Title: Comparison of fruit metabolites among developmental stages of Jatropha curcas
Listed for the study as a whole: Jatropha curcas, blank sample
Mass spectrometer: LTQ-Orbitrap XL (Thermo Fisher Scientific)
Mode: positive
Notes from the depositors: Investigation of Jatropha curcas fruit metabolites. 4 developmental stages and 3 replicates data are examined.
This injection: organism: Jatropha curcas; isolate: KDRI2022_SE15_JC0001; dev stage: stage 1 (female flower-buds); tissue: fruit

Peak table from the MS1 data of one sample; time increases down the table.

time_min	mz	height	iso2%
5.00	110.509	1.3e5	-
5.00	432.936	1.3e5	-
5.00	474.430	1.3e5	-
5.00	151.046	1.2e5	-
5.00	367.963	1.2e5	-
5.00	447.934	9.9e4	-
5.00	491.943	9.5e4	-
5.00	451.950	9.2e4	-
5.00	630.242	8.9e4	-
5.03	130.522	6.4e5	-
5.03	139.527	4.7e5	-
5.03	119.014	3.3e5	-
5.03	227.984	3.1e5	-
5.03	183.963	2.2e5	-
5.03	131.521	1.8e5	-
5.03	338.470	1.7e5	-
5.03	444.984	1.6e5	-
5.03	111.007	1.6e5	-
5.03	411.924	1.5e5	-
5.03	140.028	1.5e5	-
5.03	167.067	1.5e5	-
5.03	280.979	1.4e5	-
5.03	475.429	1.4e5	-
5.03	331.003	1.3e5	-
5.03	545.917	1.3e5	-
5.03	524.904	1.2e5	-
5.03	638.885	1.2e5	-
5.03	640.882	1.2e5	-
5.03	357.001	1.0e5	-
5.03	402.937	1.0e5	-
5.03	199.362	9.5e4	-
5.03	545.418	9.4e4	-
5.03	289.985	9.4e4	-
5.03	380.962	9.1e4	-
5.03	419.937	8.5e4	-
5.03	198.042	8.2e4	-
5.03	346.975	8.2e4	-
5.03	632.902	8.2e4	-
5.05	425.953	8.6e5	-
5.05	105.003	6.6e5	-
5.05	158.012	5.3e5	-
5.05	261.031	5.1e5	-
5.05	114.988	4.7e5	-
5.05	218.984	4.5e5	28
5.05	131.037	3.9e5	-
5.05	184.960	3.1e5	-
5.05	239.967	2.2e5	-
5.05	582.895	2.1e5	-
5.05	412.921	2.0e5	-
5.05	584.892	1.9e5	-
5.05	182.956	1.8e5	-
5.05	533.419	1.7e5	-
5.05	475.929	1.6e5	-
5.05	338.971	1.5e5	-
5.05	263.028	1.5e5	-
5.05	418.939	1.4e5	-
5.05	432.436	1.4e5	-
5.05	305.075	1.3e5	-
5.05	174.025	1.3e5	-
5.05	199.038	1.3e5	-
5.05	460.932	1.2e5	-
5.05	621.243	1.2e5	-
5.05	447.433	1.0e5	-
5.05	140.526	1.0e5	-
5.05	554.899	9.6e4	-
5.05	271.947	9.2e4	-
5.05	191.095	8.9e4	-
5.08	228.108	3.3e5	-
5.08	167.013	2.4e5	-
5.08	123.040	2.3e5	-
5.08	131.023	2.2e5	-
5.08	112.068	1.6e5	-
5.08	102.034	1.2e5	-
5.08	525.905	8.2e4	-
5.10	125.986	5.2e5	-
5.10	263.933	4.2e5	-
5.10	140.962	3.4e5	-
5.10	254.942	3.2e5	-
5.10	265.930	2.9e5	-
5.10	149.953	2.7e5	-
5.10	181.988	2.5e5	-
5.10	190.980	2.4e5	-
5.10	122.532	2.2e5	-
5.10	267.929	1.6e5	-
5.10	295.969	1.6e5	-
5.10	195.621	1.6e5	-
5.10	304.960	1.5e5	-
5.10	170.064	1.4e5	-
5.10	190.098	1.3e5	-
5.10	306.957	1.2e5	-
5.10	151.025	1.2e5	-
5.10	194.975	9.4e4	-
5.13	247.481	3.6e5	-
5.13	256.486	2.6e5	-
5.13	158.003	1.6e5	-
5.13	343.926	1.5e5	-
5.13	117.576	1.4e5	-
5.13	192.976	1.2e5	-
5.13	209.011	9.7e4	-
5.13	215.994	9.4e4	-
